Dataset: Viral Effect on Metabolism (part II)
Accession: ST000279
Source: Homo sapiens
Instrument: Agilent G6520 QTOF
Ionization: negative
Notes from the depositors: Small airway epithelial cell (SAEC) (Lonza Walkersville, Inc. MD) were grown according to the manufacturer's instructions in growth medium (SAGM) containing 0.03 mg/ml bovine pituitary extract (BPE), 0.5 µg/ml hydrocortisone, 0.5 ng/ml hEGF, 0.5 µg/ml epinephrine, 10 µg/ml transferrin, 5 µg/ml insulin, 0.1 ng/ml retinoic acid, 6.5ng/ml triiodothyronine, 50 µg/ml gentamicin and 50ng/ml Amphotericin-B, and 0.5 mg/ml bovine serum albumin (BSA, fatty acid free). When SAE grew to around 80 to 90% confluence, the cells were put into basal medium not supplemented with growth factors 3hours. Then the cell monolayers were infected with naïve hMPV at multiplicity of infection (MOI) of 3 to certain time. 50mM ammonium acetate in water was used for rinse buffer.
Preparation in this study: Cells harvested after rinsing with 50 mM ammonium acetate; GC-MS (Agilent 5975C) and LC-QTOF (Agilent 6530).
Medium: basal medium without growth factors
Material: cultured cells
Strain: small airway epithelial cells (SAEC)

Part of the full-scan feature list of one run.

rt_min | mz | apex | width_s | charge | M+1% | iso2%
1.84 | 734.532 | 3.9e3 | 17 | - | - | -
1.86 | 820.570 | 8.8e3 | 28 | - | - | -
1.86 | 459.309 | 4.5e3 | 26 | - | - | -
1.86 | 165.022 | 4.1e3 | 9 | - | - | -
1.87 | 407.279 | 7.3e3 | 19 | - | - | -
1.87 | 121.031 | 4.2e3 | 40 | - | - | -
1.89 | 572.479 | 1.5e4 | 16 | 1 | 40 | -
1.89 | 574.488 | 1.2e4 | 14 | 1 | 39 | 27
1.89 | 122.968 | 4.5e3 | 21 | - | - | -
1.91 | 433.295 | 1.4e4 | 23 | 1 | 30 | -
1.92 | 416.269 | 8.0e3 | 21 | - | - | -
1.94 | 581.367 | 8.7e3 | 23 | - | - | -
1.96 | 390.253 | 3.6e3 | 24 | - | - | -
2.04 | 538.518 | 1.1e4 | 24 | - | - | -
2.06 | 536.503 | 2.2e4 | 24 | - | - | -
2.07 | 389.325 | 6.2e3 | 27 | - | - | -
2.07 | 508.471 | 4.0e3 | 24 | 1 | 44 | -
2.09 | 534.487 | 4.7e3 | 25 | 1 | 43 | -
2.11 | 537.506 | 8.5e3 | 25 | - | - | -
2.11 | 337.329 | 5.1e3 | 15 | - | - | -
2.12 | 315.289 | 1.0e4 | 15 | - | - | -
2.12 | 539.522 | 4.2e3 | 24 | - | - | -
2.14 | 343.320 | 3.9e3 | 14 | 1 | 25 | -
2.16 | 336.326 | 1.9e4 | 15 | - | - | -
2.16 | 596.524 | 6.8e3 | 17 | 1 | 43 | -
2.16 | 239.238 | 4.8e3 | 15 | 1 | 25 | -
2.16 | 598.538 | 4.4e3 | 16 | - | - | -
2.16 | 247.058 | 4.0e3 | 11 | - | - | -
2.17 | 281.248 | 5.8e3 | 36 | 1 | 22 | -
2.19 | 343.166 | 4.5e3 | 16 | 1 | 30 | -
2.21 | 363.090 | 1.9e4 | 14 | 1 | 16 | -
2.21 | 385.071 | 4.1e3 | 14 | - | - | -
2.21 | 705.206 | 4.0e3 | 12 | 1 | 37 | -
2.22 | 219.175 | 2.5e4 | 15 | 1 | 18 | -
2.22 | 205.159 | 5.4e3 | 16 | 1 | 21 | -
2.24 | 401.128 | 1.0e4 | 14 | 1 | 20 | -
2.24 | 445.186 | 8.6e3 | 20 | 1 | 32 | -
2.24 | 683.223 | 7.6e3 | 13 | - | - | -
2.29 | 341.108 | 1.8e5 | 16 | 1 | 14 | 4
2.29 | 377.084 | 3.8e4 | 8 | 1 | 14 | 37
2.31 | 285.047 | 7.1e3 | 7 | - | - | -
2.32 | 172.957 | 3.2e4 | 6 | - | - | -
2.32 | 154.947 | 2.3e4 | 6 | - | - | -
2.32 | 247.047 | 8.0e3 | 5 | - | - | -
2.32 | 136.936 | 6.4e3 | 6 | - | - | -
2.32 | 253.020 | 5.4e3 | 7 | 1 | 19 | -
2.32 | 186.973 | 5.4e3 | 6 | - | - | -
2.32 | 249.041 | 4.3e3 | 4 | - | - | -
2.34 | 119.036 | 1.5e5 | 10 | 1 | 7 | -
2.34 | 237.091 | 3.0e4 | 5 | 1 | 13 | -
2.34 | 265.147 | 2.1e4 | 6 | 1 | 17 | 7
2.34 | 996.010 | 2.0e4 | 11 | 1 | 25 | 5
2.34 | 1033.987 | 1.4e4 | 17 | 1 | 21 | -
2.34 | 221.028 | 1.2e4 | 7 | 1 | 14 | -
2.34 | 293.178 | 7.4e3 | 7 | 1 | 21 | -
2.34 | 235.042 | 7.3e3 | 6 | - | - | -
2.34 | 311.168 | 5.5e3 | 7 | 1 | 21 | -
2.34 | 325.184 | 4.7e3 | 8 | 1 | 26 | -
2.34 | 116.929 | 4.5e3 | 6 | - | - | -
2.36 | 982.991 | 9.7e4 | 8 | 1 | 21 | 4
2.36 | 966.996 | 9.1e4 | 9 | 1 | 19 | 3
2.36 | 255.232 | 7.0e4 | 13 | 1 | 17 | 2
2.36 | 283.264 | 5.0e4 | 11 | 1 | 19 | 2
2.36 | 966.000 | 4.4e4 | 10 | - | - | -
2.36 | 940.001 | 2.1e4 | 7 | 1 | 19 | -
2.36 | 955.971 | 1.3e4 | 9 | 1 | 23 | 34
2.36 | 125.008 | 1.2e4 | 7 | 1 | 8 | 16
2.36 | 227.201 | 7.1e3 | 14 | 1 | 18 | -
2.36 | 253.217 | 6.1e3 | 25 | 1 | 24 | -
2.36 | 241.217 | 4.8e3 | 17 | 1 | 21 | -
2.37 | 792.541 | 3.0e4 | 4 | 1 | 43 | 41
2.37 | 818.569 | 3.0e4 | 5 | 1 | 48 | 103
2.37 | 846.590 | 2.2e4 | 4 | 1 | 45 | 34
2.37 | 806.589 | 1.2e4 | 4 | 1 | 48 | -
2.37 | 766.533 | 1.2e4 | 6 | - | - | -
2.37 | 780.571 | 9.2e3 | 4 | 1 | 46 | -
2.37 | 779.567 | 6.5e3 | 5 | - | - | -
2.37 | 698.552 | 6.4e3 | 8 | - | - | -
2.37 | 805.594 | 4.4e3 | 7 | - | - | -
2.39 | 763.568 | 2.8e4 | 5 | - | - | -
2.39 | 790.550 | 1.7e4 | 6 | 1 | 52 | -
2.39 | 816.570 | 1.4e4 | 4 | 1 | 41 | -
2.39 | 844.599 | 1.3e4 | 5 | 1 | 52 | -
2.39 | 765.566 | 1.2e4 | 6 | - | - | -
2.39 | 776.573 | 8.2e3 | 5 | - | - | -
2.39 | 616.469 | 7.9e3 | 5 | 1 | 40 | -
2.39 | 737.536 | 5.7e3 | 8 | - | - | -
2.39 | 788.544 | 4.5e3 | 6 | 1 | 51 | -
2.39 | 735.537 | 4.2e3 | 9 | - | - | -
2.39 | 736.529 | 3.9e3 | 6 | - | - | -
2.39 | 618.482 | 3.8e3 | 5 | 1 | 37 | -
2.41 | 235.181 | 2.5e4 | 4 | - | - | -
2.41 | 761.577 | 2.0e4 | 6 | 1 | 52 | -
2.41 | 233.154 | 1.3e4 | 4 | - | - | -
2.41 | 759.565 | 3.7e3 | 6 | - | - | -
2.42 | 253.074 | 6.1e3 | 49 | - | - | -
2.46 | 748.526 | 5.3e3 | 6 | 1 | 42 | -
2.46 | 752.555 | 4.4e3 | 9 | 1 | 48 | -
2.46 | 356.102 | 4.0e3 | 9 | 1 | 21 | -
2.47 | 750.544 | 5.9e3 | 11 | 1 | 48 | -
